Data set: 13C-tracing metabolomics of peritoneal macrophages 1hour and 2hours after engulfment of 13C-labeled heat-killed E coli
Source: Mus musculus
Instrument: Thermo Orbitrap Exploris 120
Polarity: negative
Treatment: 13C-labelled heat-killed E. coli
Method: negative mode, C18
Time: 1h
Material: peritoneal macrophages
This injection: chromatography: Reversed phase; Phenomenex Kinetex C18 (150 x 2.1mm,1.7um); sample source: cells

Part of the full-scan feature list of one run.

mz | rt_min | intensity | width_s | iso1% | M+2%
371.138 | 3.69 | 1.1e5 | 7 | - | -
443.141 | 3.69 | 9.8e4 | 2 | - | -
248.582 | 3.69 | 9.5e4 | 3 | - | -
505.375 | 3.69 | 8.8e4 | 2 | - | -
467.287 | 3.70 | 7.4e5 | 6 | 27 | -
702.508 | 3.70 | 6.5e5 | 3 | 33 | -
768.531 | 3.70 | 6.2e5 | 32 | - | -
847.647 | 3.70 | 5.8e5 | 15 | 50 | -
130.957 | 3.70 | 5.7e5 | 6 | - | -
716.524 | 3.70 | 5.6e5 | 6 | 50 | -
792.532 | 3.70 | 4.9e5 | 32 | - | -
774.545 | 3.70 | 4.4e5 | 4 | - | -
128.010 | 3.70 | 3.0e5 | 8 | - | -
684.957 | 3.70 | 2.7e5 | 1 | 64 | -
306.201 | 3.70 | 2.6e5 | 4 | - | -
611.384 | 3.70 | 2.6e5 | 6 | 41 | -
699.478 | 3.70 | 2.5e5 | 2 | - | -
240.077 | 3.70 | 2.4e5 | 15 | - | -
172.958 | 3.70 | 2.4e5 | 2 | - | -
697.463 | 3.70 | 2.4e5 | 3 | 103 | -
735.479 | 3.70 | 2.3e5 | 2 | 72 | -
819.496 | 3.70 | 2.2e5 | 5 | - | -
256.236 | 3.70 | 2.2e5 | 15 | - | -
840.532 | 3.70 | 2.2e5 | 5 | 64 | -
712.486 | 3.70 | 2.2e5 | 2 | 79 | -
671.466 | 3.70 | 2.2e5 | 2 | - | -
726.544 | 3.70 | 2.2e5 | 3 | - | -
797.551 | 3.70 | 2.1e5 | 4 | - | -
307.194 | 3.70 | 2.1e5 | 3 | - | -
724.528 | 3.70 | 2.0e5 | 2 | - | -
722.471 | 3.70 | 1.8e5 | 3 | 90 | -
200.986 | 3.70 | 1.8e5 | 3 | - | -
738.629 | 3.70 | 1.6e5 | 4 | - | -
542.338 | 3.70 | 1.5e5 | 3 | - | -
159.066 | 3.70 | 1.4e5 | 6 | - | -
161.100 | 3.70 | 1.3e5 | 4 | - | -
898.491 | 3.70 | 1.3e5 | 4 | - | -
757.572 | 3.70 | 1.3e5 | 4 | - | -
677.449 | 3.70 | 1.3e5 | 5 | - | -
215.092 | 3.70 | 1.2e5 | 3 | - | -
176.884 | 3.70 | 1.1e5 | 2 | - | -
465.308 | 3.70 | 1.1e5 | 7 | - | -
580.360 | 3.70 | 1.0e5 | 4 | - | -
237.098 | 3.70 | 1.0e5 | 9 | - | -
690.509 | 3.70 | 9.2e4 | 3 | - | -
836.545 | 3.70 | 6.0e5 | 2 | 50 | -
232.925 | 3.70 | 4.9e5 | 1 | - | -
772.529 | 3.70 | 3.9e5 | 7 | 56 | -
101.024 | 3.70 | 3.5e5 | 6 | - | -
128.035 | 3.70 | 3.5e5 | 3 | - | -
687.479 | 3.70 | 2.9e5 | 2 | 61 | -
132.954 | 3.70 | 2.4e5 | 5 | - | -
792.554 | 3.70 | 2.1e5 | 4 | - | -
121.030 | 3.70 | 2.1e5 | 6 | - | -
680.973 | 3.70 | 2.0e5 | 1 | - | -
740.521 | 3.70 | 1.9e5 | 3 | - | -
509.342 | 3.70 | 1.8e5 | 2 | - | -
140.986 | 3.70 | 1.8e5 | 2 | - | -
407.266 | 3.70 | 1.7e5 | 4 | - | -
830.589 | 3.70 | 1.6e5 | 3 | - | -
461.349 | 3.70 | 1.5e5 | 4 | - | -
467.232 | 3.70 | 1.3e5 | 2 | - | -
768.550 | 3.70 | 1.3e5 | 6 | - | -
673.965 | 3.70 | 1.2e5 | 2 | - | -
366.218 | 3.70 | 1.2e5 | 2 | - | -
863.565 | 3.70 | 1.2e5 | 2 | - | -
850.646 | 3.70 | 1.1e5 | 2 | - | -
201.077 | 3.70 | 1.1e5 | 2 | - | -
697.482 | 3.70 | 1.0e5 | 2 | - | -
752.613 | 3.70 | 1.0e5 | 2 | - | -
215.033 | 3.70 | 9.0e4 | 3 | - | -
725.495 | 3.70 | 8.0e4 | 1 | - | -
760.513 | 3.71 | 7.3e5 | 2 | 43 | -
103.040 | 3.71 | 7.1e5 | 3 | - | -
834.530 | 3.71 | 6.8e5 | 2 | 56 | -
299.099 | 3.71 | 6.6e5 | 17 | - | -
758.498 | 3.71 | 6.2e5 | 2 | 37 | -
738.540 | 3.71 | 6.1e5 | 12 | - | -
782.498 | 3.71 | 4.4e5 | 2 | 53 | -
844.607 | 3.71 | 4.1e5 | 3 | 46 | 27
808.514 | 3.71 | 3.7e5 | 2 | 44 | -
871.691 | 3.71 | 3.6e5 | 3 | 55 | -
885.550 | 3.71 | 3.4e5 | 2 | 52 | -
762.529 | 3.71 | 3.4e5 | 2 | 66 | -
287.994 | 3.71 | 3.3e5 | 8 | - | -
816.576 | 3.71 | 3.1e5 | 3 | 58 | -
94.981 | 3.71 | 2.8e5 | 2 | - | -
734.498 | 3.71 | 2.6e5 | 2 | - | -
75.009 | 3.71 | 2.6e5 | 2 | - | -
401.130 | 3.71 | 2.5e5 | 3 | - | -
747.566 | 3.71 | 2.4e5 | 3 | - | -
540.367 | 3.71 | 2.0e5 | 4 | - | -
72.993 | 3.71 | 1.9e5 | 3 | - | -
773.634 | 3.71 | 1.7e5 | 9 | 76 | -
804.572 | 3.71 | 1.7e5 | 5 | - | -
866.591 | 3.71 | 1.7e5 | 2 | 74 | -
299.044 | 3.71 | 1.6e5 | 4 | - | -
828.568 | 3.71 | 1.5e5 | 6 | - | -
161.046 | 3.71 | 1.4e5 | 2 | - | -
673.482 | 3.71 | 1.3e5 | 2 | - | -
268.059 | 3.71 | 1.3e5 | 5 | - | -
802.555 | 3.71 | 1.3e5 | 5 | - | -
480.310 | 3.71 | 1.2e5 | 1 | - | -
313.115 | 3.71 | 1.2e5 | 2 | - | -
770.571 | 3.71 | 1.1e5 | 3 | - | -
464.315 | 3.71 | 1.1e5 | 4 | - | -
203.093 | 3.71 | 1.0e5 | 2 | - | -
231.087 | 3.71 | 7.9e4 | 3 | - | -
701.594 | 3.71 | 8.1e5 | 8 | - | -
165.019 | 3.71 | 7.2e5 | 2 | - | -
425.185 | 3.71 | 5.3e5 | 4 | - | -
818.592 | 3.71 | 4.9e5 | 3 | 50 | -
792.576 | 3.71 | 4.7e5 | 3 | 42 | -
558.333 | 3.71 | 4.5e5 | 2 | 27 | -
187.098 | 3.71 | 4.1e5 | 3 | - | -
389.293 | 3.71 | 3.7e5 | 4 | - | -
417.341 | 3.71 | 3.5e5 | 7 | 36 | -
784.514 | 3.71 | 3.2e5 | 2 | 50 | -
868.608 | 3.71 | 2.8e5 | 3 | 48 | -
341.109 | 3.71 | 2.6e5 | 2 | - | -
166.994 | 3.71 | 2.6e5 | 21 | - | -
389.296 | 3.71 | 2.5e5 | 3 | - | -
208.935 | 3.71 | 2.4e5 | 3 | - | -
516.323 | 3.71 | 2.3e5 | 4 | - | -
735.502 | 3.71 | 2.1e5 | 1 | - | -
864.575 | 3.71 | 2.1e5 | 4 | 60 | -
118.970 | 3.71 | 2.1e5 | 2 | - | -
335.296 | 3.71 | 2.0e5 | 2 | - | -
838.955 | 3.71 | 1.8e5 | 2 | 78 | -
306.197 | 3.71 | 1.7e5 | 4 | - | -
96.922 | 3.71 | 1.6e5 | 5 | - | -
97.328 | 3.71 | 1.6e5 | 4 | - | -
239.094 | 3.71 | 1.6e5 | 4 | - | -
263.950 | 3.71 | 1.5e5 | 5 | - | -
732.482 | 3.71 | 1.5e5 | 2 | - | -
857.675 | 3.71 | 1.5e5 | 3 | - | -
470.152 | 3.71 | 1.5e5 | 1 | - | -
157.087 | 3.71 | 1.3e5 | 6 | - | -
845.675 | 3.71 | 1.3e5 | 2 | - | -
783.902 | 3.71 | 1.3e5 | 1 | 77 | -
389.331 | 3.71 | 1.3e5 | 3 | - | -
241.217 | 3.71 | 1.1e5 | 2 | - | -
795.495 | 3.71 | 1.1e5 | 1 | - | -
389.326 | 3.72 | 3.6e5 | 6 | - | -
449.295 | 3.72 | 3.3e5 | 4 | - | -
687.578 | 3.72 | 3.1e5 | 4 | 44 | -
547.422 | 3.72 | 2.9e5 | 4 | 38 | -
331.284 | 3.72 | 2.8e5 | 6 | - | -
160.936 | 3.72 | 2.3e5 | 2 | - | -
145.051 | 3.72 | 1.8e5 | 4 | - | -
831.461 | 3.72 | 1.4e5 | 1 | 93 | -
187.061 | 3.72 | 1.3e5 | 3 | - | -
201.113 | 3.72 | 9.7e4 | 4 | - | -
403.325 | 3.72 | 9.6e4 | 2 | - | -
285.083 | 3.72 | 2.9e5 | 20 | - | -
579.358 | 3.72 | 2.5e5 | 6 | - | -
173.082 | 3.72 | 1.7e5 | 4 | - | -
411.170 | 3.72 | 1.7e5 | 5 | - | -
207.106 | 3.72 | 1.1e5 | 3 | - | -
959.524 | 3.72 | 1.0e5 | 2 | - | -
748.568 | 3.72 | 7.7e4 | 2 | - | -
138.890 | 3.73 | 2.5e5 | 15 | - | -
566.383 | 3.73 | 1.8e5 | 3 | 43 | -
958.518 | 3.73 | 9.8e4 | 2 | - | -
71.014 | 3.73 | 8.1e4 | 4 | - | -
518.953 | 3.73 | 5.3e5 | 3 | - | -
568.362 | 3.73 | 2.5e5 | 4 | - | -
765.913 | 3.73 | 1.6e5 | 3 | 84 | -
129.056 | 3.73 | 1.5e5 | 7 | - | -
210.842 | 3.73 | 9.9e4 | 2 | - | -
144.923 | 3.73 | 9.8e4 | 2 | - | -
122.072 | 3.73 | 3.3e5 | 3 | - | -
100.934 | 3.73 | 2.0e5 | 2 | - | -
270.798 | 3.73 | 1.8e5 | 3 | - | -
266.804 | 3.73 | 1.7e5 | 3 | - | -
102.957 | 3.73 | 1.2e5 | 2 | - | -
119.947 | 3.73 | 1.1e5 | 3 | - | -
326.760 | 3.73 | 8.7e4 | 2 | - | -
257.819 | 3.73 | 8.2e4 | 1 | - | -
112.986 | 3.74 | 7.2e5 | 14 | - | -
156.991 | 3.74 | 2.5e5 | 3 | - | -
223.020 | 3.74 | 2.3e5 | 1 | - | -
197.808 | 3.74 | 1.4e5 | 2 | - | -
228.125 | 3.74 | 1.4e5 | 2 | - | -
161.914 | 3.74 | 1.3e5 | 4 | - | -
115.921 | 3.74 | 1.2e5 | 2 | - | -
255.822 | 3.74 | 1.1e5 | 1 | - | -
234.976 | 3.74 | 8.1e4 | 2 | - | -
196.901 | 3.74 | 7.0e5 | 2 | - | -
238.912 | 3.74 | 4.5e5 | 1 | - | -
268.801 | 3.74 | 2.5e5 | 3 | - | -
343.995 | 3.74 | 2.5e5 | 4 | - | -
132.953 | 3.74 | 2.0e5 | 2 | - | -
292.900 | 3.74 | 2.0e5 | 1 | - | -
162.931 | 3.74 | 1.1e5 | 2 | - | -
197.901 | 3.74 | 1.0e5 | 1 | - | -
516.956 | 3.75 | 7.6e5 | 3 | 29 | -
214.922 | 3.75 | 2.4e5 | 2 | - | -
519.954 | 3.75 | 1.6e5 | 3 | - | -
514.962 | 3.75 | 7.8e4 | 3 | - | -
